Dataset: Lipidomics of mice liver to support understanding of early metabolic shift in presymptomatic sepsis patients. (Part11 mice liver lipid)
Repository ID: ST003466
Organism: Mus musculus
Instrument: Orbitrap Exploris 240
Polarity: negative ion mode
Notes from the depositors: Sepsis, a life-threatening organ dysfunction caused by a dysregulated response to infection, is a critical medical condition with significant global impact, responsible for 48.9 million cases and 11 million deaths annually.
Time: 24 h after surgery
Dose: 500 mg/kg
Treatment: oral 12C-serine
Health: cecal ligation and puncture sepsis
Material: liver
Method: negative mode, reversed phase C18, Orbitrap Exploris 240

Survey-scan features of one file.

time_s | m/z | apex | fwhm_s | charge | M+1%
862 | 566.835 | 9.1e4 | 12 | - | -
862 | 765.624 | 8.5e4 | 5 | - | -
862 | 598.854 | 8.4e4 | 24 | - | -
862 | 744.580 | 8.1e4 | 4 | - | -
862 | 322.904 | 7.7e4 | 7 | - | -
862 | 498.847 | 6.5e4 | 29 | - | -
862 | 446.906 | 2.7e5 | 275 | - | -
862 | 718.616 | 2.2e5 | 4 | 1 | 39
862 | 201.071 | 1.9e5 | 5 | - | -
862 | 203.074 | 1.9e5 | 5 | - | -
862 | 1304.194 | 1.4e5 | 3 | 1 | 76
862 | 502.138 | 1.2e5 | 5 | - | -
862 | 731.630 | 1.2e5 | 3 | - | -
862 | 786.630 | 1.1e5 | 5 | - | -
862 | 462.880 | 8.0e4 | 7 | - | -
862 | 914.685 | 6.8e4 | 5 | - | -
862 | 356.923 | 6.4e4 | 43 | - | -
862 | 494.105 | 6.2e4 | 12 | - | -
863 | 650.867 | 1.5e5 | 57 | - | -
863 | 530.867 | 1.0e5 | 5 | - | -
863 | 794.485 | 9.9e4 | 5 | - | -
863 | 394.892 | 7.5e4 | 8 | - | -
863 | 396.891 | 7.2e4 | 7 | - | -
863 | 656.815 | 5.8e4 | 24 | - | -
863 | 638.832 | 5.6e4 | 6 | - | -
863 | 391.896 | 5.2e4 | 7 | - | -
864 | 846.659 | 2.4e5 | 3 | 1 | 49
864 | 368.889 | 2.2e5 | 93 | - | -
864 | 736.563 | 1.7e5 | 4 | 1 | 69
864 | 924.676 | 1.4e5 | 6 | - | -
864 | 745.463 | 1.1e5 | 3 | - | -
864 | 873.706 | 9.1e4 | 10 | 1 | 87
864 | 327.921 | 8.2e4 | 50 | - | -
864 | 205.840 | 8.2e4 | 21 | - | -
864 | 463.896 | 6.4e4 | 11 | - | -
864 | 229.920 | 6.3e4 | 3 | - | -
864 | 560.886 | 5.7e4 | 46 | - | -
864 | 724.799 | 5.4e4 | 6 | - | -
864 | 747.460 | 9.9e4 | 3 | - | -
864 | 234.912 | 6.7e4 | 3 | - | -
